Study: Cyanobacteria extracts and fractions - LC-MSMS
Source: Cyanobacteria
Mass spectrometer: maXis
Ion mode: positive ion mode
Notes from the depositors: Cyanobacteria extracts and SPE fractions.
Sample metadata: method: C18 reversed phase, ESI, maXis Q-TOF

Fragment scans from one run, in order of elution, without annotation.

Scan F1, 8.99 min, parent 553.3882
strong (>30%): 313.1702 553.3884
medium (5-30%): 205.1421 263.1849 314.1732 315.1707
weak (<5%): 550.6270 551.4134

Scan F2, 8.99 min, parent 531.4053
strong (>30%): 104.9736 191.0857
medium (5-30%): 85.0718 106.9704 192.0898 209.0981 253.0903 253.1402 345.1966 513.3887 531.4008
weak (<5%): 71.0539 72.9982 76.9755 97.0735 105.9768 122.9864 177.0033 210.1019 254.0926 254.1437 529.4099

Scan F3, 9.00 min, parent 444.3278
strong (>30%): 116.0271 172.0956 444.3277
medium (5-30%): 117.0304 149.0013 173.0984
weak (<5%): 118.0236 174.0916 204.0701

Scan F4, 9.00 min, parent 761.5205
strong (>30%): 761.5201
medium (5-30%): 497.3055 505.2738
weak (<5%): 91.0115 95.0567 109.0753 239.2227 243.0706 313.2628 314.2647 321.2322 475.3149 498.3095 499.3125 506.2740 511.3213 730.3976 758.5365 759.5447

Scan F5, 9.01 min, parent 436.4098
strong (>30%): 306.2686 362.3338
medium (5-30%): 138.0678 194.1360 292.2522 307.2718 363.3371
weak (<5%): 124.0510 334.3382

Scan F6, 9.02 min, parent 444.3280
strong (>30%): 116.0275 172.0957 444.3277
medium (5-30%): 117.0308 149.0006 173.0978
weak (<5%): 174.0915 204.0692

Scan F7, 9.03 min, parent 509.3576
strong (>30%): 123.0557 165.0706 509.3572
medium (5-30%): 79.0245 91.0262 93.0415 95.0574 105.0436 107.0222 109.0378 109.0740 117.0447 119.0604 121.0401 124.0583 129.0444 131.0625 133.0411 137.0740 143.0627 147.0581 149.0376 166.0770 231.1226 436.3511
weak (<5%): 81.0401 122.0417 145.0788 150.0417 157.0806 169.0802 171.0967 173.0755 232.1269 253.1052 362.3287

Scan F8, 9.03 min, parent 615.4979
strong (>30%): 313.2630
medium (5-30%): 145.0788 159.0958 173.1126 187.1300 201.1460 267.1972 285.2091 286.2128 314.2662 359.2497 615.4963
weak (<5%): 95.0577 109.0752 121.0766 123.0921 131.0613 133.0765 135.0936 147.0944 161.1115 171.0961 175.1286 183.0978 185.1142 199.1295 239.2222 257.2303 268.2004 360.2550

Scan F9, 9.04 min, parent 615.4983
strong (>30%): 313.2633
medium (5-30%): 159.0953 173.1121 187.1298 201.1464 267.1977 285.2092 286.2120 314.2671 359.2503 615.4980
weak (<5%): 95.0577 109.0749 119.0608 121.0763 123.0921 131.0610 133.0775 135.0932 145.0784 147.0948 161.1118 175.1286 185.1129 199.1299 211.1316 225.1464 239.2216 257.2318 268.2003 360.2539

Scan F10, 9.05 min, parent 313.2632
strong (>30%): 313.2642
medium (5-30%): 81.0407 83.0527 85.0727 89.0302 91.0263 93.0410 95.0575 97.0725 103.0490 109.0755 131.0845 143.0837 147.0940 149.1128 163.0553 223.0428 239.2218 257.2354
weak (<5%): 111.0906 137.1114 161.1134 269.2880

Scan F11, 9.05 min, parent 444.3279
strong (>30%): 116.0274 172.0957 444.3272
medium (5-30%): 173.0979
weak (<5%): 117.0309 118.0242 139.0526 165.0709 165.1039 181.0687 204.0677

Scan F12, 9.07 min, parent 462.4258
strong (>30%): 332.2850 360.3538 388.3501
medium (5-30%): 138.0681 194.1359 333.2884 361.3569 389.3533
weak (<5%): 178.1034 304.2898 334.2915

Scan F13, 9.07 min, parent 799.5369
strong (>30%): 799.5363
medium (5-30%): 497.3043 543.2898
weak (<5%): 239.2220 313.2629 314.2653 475.3209 498.3091 499.3117 524.1974 544.2947 717.4948 797.6099

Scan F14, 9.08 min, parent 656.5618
strong (>30%): 121.0754 185.1127 235.1533 315.1826 357.1961 399.2446 653.4845 654.4641 654.5145
medium (5-30%): 85.0365 93.0414 105.0435 116.0289 117.0472 161.1107 172.0966 177.1443 191.0874 191.1609 195.1244 215.1619 217.1402 233.1738 247.1203 257.1380 295.1170 317.2311 335.2447 358.1934 375.2100 376.2109 377.1673 401.2582 427.2404 504.3152 654.9653

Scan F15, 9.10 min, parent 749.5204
strong (>30%): 749.5200
medium (5-30%): 493.2740 497.3050
weak (<5%): 239.2222 243.0698 309.2313 311.2477 313.2635 314.2682 337.2634 475.3205 494.2761 495.2848 498.3080 499.3096 747.5085

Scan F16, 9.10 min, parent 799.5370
strong (>30%): 799.5367
medium (5-30%): 497.3047 543.2904
weak (<5%): 201.1464 239.2233 313.2611 314.2658 339.2794 359.2505 475.3204 498.3096 499.3104 544.2977 717.4928 739.5270 796.5955 797.5453 797.6152

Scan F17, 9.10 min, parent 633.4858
strong (>30%): 213.1107 551.3699 631.2972 631.4615 633.4852
medium (5-30%): 91.0260 103.0271 105.0435 109.0384 115.0280 117.0447 119.0617 128.0376 129.0459 133.0412 135.0576 137.0731 143.0617 147.0591 148.0662 149.0371 149.0712 155.0638 157.0801 165.0712 171.0962 185.1122 195.0997 214.1155 231.1215 295.1188 313.1312 353.0661 552.3715 591.4197 630.4775

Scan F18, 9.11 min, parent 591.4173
strong (>30%): 591.4167
medium (5-30%): 310.3000 311.2461 337.2624 485.3350 499.3491 573.4838 589.4027 589.4576
weak (<5%): 81.0394 95.0572 109.0742 121.0759 123.0923 133.0801 135.0940 161.1104 163.1267 179.1607 250.2414 263.2240 311.3045 312.2506 313.2651 327.3250 328.3298 335.2491 338.2676 339.2773 463.3293 500.3596 517.4636 549.3863 574.4887 588.4654 588.5369

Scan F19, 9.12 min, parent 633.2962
strong (>30%): 105.0427 133.0410 148.0660 213.1110 313.1309 551.3682 631.2955 633.2958
medium (5-30%): 95.0575 103.0269 109.0386 115.0283 117.0448 119.0607 128.0383 129.0453 137.0721 143.0625 147.0581 149.0372 149.0705 155.0645 157.0792 165.0501 165.0704 167.0658 171.0596 185.1143 195.1005 214.1148 231.1231 295.1184 353.0659 355.0641 552.3741 631.4622

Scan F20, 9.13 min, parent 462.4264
strong (>30%): 332.2851 360.3538 361.3568 388.3496
medium (5-30%): 138.0686 194.1369 273.2447 333.2870 334.3008 389.3541 390.3604
weak (<5%): 95.0570 124.0518 192.1216 225.0286 234.1699 288.2573 318.2708 362.3575

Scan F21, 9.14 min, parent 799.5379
strong (>30%): 799.5359
medium (5-30%): 497.3062 543.2927
weak (<5%): 91.0102 109.0758 117.0430 184.0542 201.1437 227.1882 239.2234 313.2619 314.2670 325.2022 335.2485 337.2635 339.2804 475.3194 498.3130 499.3178 521.3080 522.3176 544.2945 545.3115 619.4825 632.3062 633.2980 679.5079 680.5222 739.5290 740.5242 741.5406 795.5875 796.5526 796.6082 797.5579 797.6022

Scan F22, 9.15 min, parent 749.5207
strong (>30%): 749.5209
medium (5-30%): 313.2632 335.2470 493.2758 497.3058 498.3111 747.5036
weak (<5%): 95.0566 109.0746 127.0139 135.0935 145.0281 149.1098 159.0984 163.1287 185.0227 239.2230 243.0721 243.1959 261.2065 309.2309 311.2454 314.2691 339.2794 494.2737 499.3084 517.3480 535.2646 573.2836 573.4865 574.4891 580.2811 582.2755 587.4723 633.3098 746.5264

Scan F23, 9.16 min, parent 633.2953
strong (>30%): 105.0434 213.1105 551.3683 591.4154 592.4205 631.2991 631.4818 633.2955
medium (5-30%): 109.0393 109.0752 117.0441 121.0401 128.0381 129.0458 131.0632 133.0406 143.0618 145.0782 147.0584 148.0649 149.0363 157.0802 165.0697 167.0659 185.0757 214.1154 231.1227 295.1209 313.1304 353.0627 355.0623 552.3748 589.4011 590.4052 593.4173 630.4849

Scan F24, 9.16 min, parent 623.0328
strong (>30%): 540.0045 623.0314
medium (5-30%): 331.9446 349.1897 351.9521 393.9643 413.9708 415.9664 455.9839 457.9811 475.9911 477.9854 541.0084 558.0139 621.4691 621.4922
weak (<5%): 289.9308

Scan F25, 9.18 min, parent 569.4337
strong (>30%): 109.0749 119.0605 157.0799
medium (5-30%): 95.0579 105.0426 107.0598 121.0770 127.0876 131.0621 133.0412 133.0776 135.0932 143.0625 145.0789 147.0950 159.0592 159.0959 161.1119 169.0806 171.0973 173.1126 175.1291 177.1437 183.0988 185.1134 187.1291 189.1447 197.1151 203.1263 205.1412 209.1161 211.1325 221.1367 223.1320 287.1270 288.1311

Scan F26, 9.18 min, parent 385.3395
strong (>30%): 97.0368 109.0390 385.3393
medium (5-30%): 95.0580 97.0738 105.0429 107.0603 110.0415 121.0754 123.0566 133.0780 135.0929 137.1116 147.0932 159.0942 163.0915 173.1138 177.1064 185.1141 199.1323 201.1460 231.1596 241.1814 255.1996 367.3270 368.3291
weak (<5%): 83.0217 93.0442 145.0790 187.1304 191.1221 219.1935 227.1650 245.2109 360.3526 383.2726

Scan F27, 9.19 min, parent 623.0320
strong (>30%): 477.9856 540.0042 623.0322
medium (5-30%): 289.9316 290.9160 331.9446 349.1904 351.9526 393.9631 413.9714 415.9664 455.9839 457.9833 475.9894 541.0073 558.0164 621.4577
weak (<5%): 287.9354

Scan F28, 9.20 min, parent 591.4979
strong (>30%): 313.2632
medium (5-30%): 95.0578 121.0765 135.0929 149.1109 163.1275 173.1119 177.1438 243.1963 257.2342 261.2074 310.2999 314.2659 327.3279 335.2483 336.2513 573.4859 589.4014
weak (<5%): 81.0405 107.0589 109.0748 123.0920 147.0943 159.0954 161.1123 233.2129 239.2230 244.1991 262.2090 309.3154 384.2325 589.4647

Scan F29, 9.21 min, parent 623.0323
strong (>30%): 477.9854 540.0042 623.0320
medium (5-30%): 331.9427 351.9507 393.9627 413.9702 415.9666 455.9829 457.9756 475.9898 541.0058 558.0145
weak (<5%): 289.9307 291.9264 621.4379 621.5040

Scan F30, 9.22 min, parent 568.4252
strong (>30%): 109.0747 287.1273
medium (5-30%): 95.0576 105.0433 107.0597 119.0602 121.0769 123.0932 131.0610 133.0419 133.0780 143.0629 145.0788 147.0949 157.0799 159.0954 161.1122 169.0811 171.0963 173.1116 175.1293 177.1438 183.0996 185.1133 191.1253 197.1139 199.1276 203.1615 205.1408 209.1158 211.1317 219.1217 221.1353 223.1330 288.1299 348.2739

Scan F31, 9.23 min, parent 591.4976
strong (>30%): 313.2632
medium (5-30%): 109.0753 121.0767 135.0939 159.0955 163.1272 177.1439 243.1959 261.2076 310.2996 314.2664 335.2486 336.2503 573.4862 589.4023 589.4781
weak (<5%): 81.0402 85.0715 95.0585 147.0946 149.1107 161.1123 173.1118 233.2121 239.2212 244.1997 257.2338 262.2112 311.3040 315.2695 327.3285

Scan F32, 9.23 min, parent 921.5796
strong (>30%): 625.2657 626.2689 643.2762 921.5790
medium (5-30%): 565.2444 583.2548 593.2398 627.2715 642.2690 644.2797 903.5680 904.5707
weak (<5%): 551.2640 552.2695 566.2465 645.2812

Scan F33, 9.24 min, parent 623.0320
strong (>30%): 540.0034 623.0321
medium (5-30%): 331.9468 393.9647 413.9727 415.9687 455.9824 475.9891 477.9855 541.0076 558.0138 621.5063
weak (<5%): 269.9255 289.9323 351.9511 457.9811 559.0141

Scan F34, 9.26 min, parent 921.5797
strong (>30%): 625.2656 626.2678 643.2767 921.5791
medium (5-30%): 551.2659 552.2675 565.2448 583.2557 593.2387 627.2719 639.2806 640.2851 642.2702 644.2817 903.5685 904.5742 918.5855 919.5728
weak (<5%): 553.2720 582.2402 584.2580 645.2841 905.5704 917.5770

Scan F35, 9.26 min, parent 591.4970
strong (>30%): 310.3004 313.2638 327.3266
medium (5-30%): 109.0732 134.0731 135.0927 243.1966 261.2084 309.3157 311.3023 314.2652 335.2478 341.2950 588.4602 589.4030 589.4762
weak (<5%): 95.0581 121.0772 328.3305 573.4855

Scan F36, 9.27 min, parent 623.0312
strong (>30%): 540.0037 623.0317
medium (5-30%): 331.9459 351.9536 393.9636 413.9699 415.9676 455.9811 457.9789 475.9912 477.9858 541.0075 558.0149 621.5092
weak (<5%): 289.9309 290.9135 373.9549 395.9605 620.4940 621.4379

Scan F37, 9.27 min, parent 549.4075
strong (>30%): 81.0388 95.0586 105.0430 109.0737 119.0603 121.0767 123.0932 133.0779 145.0789 147.0948 157.0796 159.0966 173.1123 183.0989 185.1125 197.1125 199.1326 205.1399 282.2672 300.2783 459.3577 547.4679
medium (5-30%): 107.0585 131.0628 135.0934 149.1097 171.0982 175.1294 187.1284 209.1165 211.1300 223.1335 292.2513 410.3364 547.2669 547.4282

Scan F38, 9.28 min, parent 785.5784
strong (>30%): 785.5793
medium (5-30%): 535.2662
weak (<5%): 91.0259 109.0740 147.0940 157.0810 161.1110 167.0474 172.0961 183.0982 198.0668 227.1869 228.1884 255.2189 297.1765 313.2627 446.1671 507.2734 508.2065 509.2068 517.2535 531.2350 534.2608 536.2671 550.2505 703.5170 723.4932 724.4893 751.5404 752.5348 781.5875 782.1879 782.5635 783.1842 783.4493 783.5926

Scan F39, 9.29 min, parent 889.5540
strong (>30%): 593.2381 611.2479
medium (5-30%): 225.0270 239.0826 281.0392 284.9966 299.0515 300.0495 341.0104 355.0604 359.0185 360.0269 429.0826 533.2191 534.2092 581.2445 591.2573 592.2621 594.2401 595.2405 609.2672 610.2424 612.2517 613.2590 718.4760 719.4834 886.5695 886.6519 887.5800 889.5477
weak (<5%): 356.0637 357.0561 430.0769 535.2746 550.2272 562.2168

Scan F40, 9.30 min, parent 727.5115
strong (>30%): 727.5100
medium (5-30%): 725.5297
weak (<5%): 95.0588 105.0419 115.0851 135.0924 147.0957 173.1346 202.1497 313.2611 314.2635 393.3210 429.3130 460.3879 535.2579 557.3571 648.4247 657.5142 659.4581 685.4312 724.5634 724.6475 725.3806 725.4652 725.6605
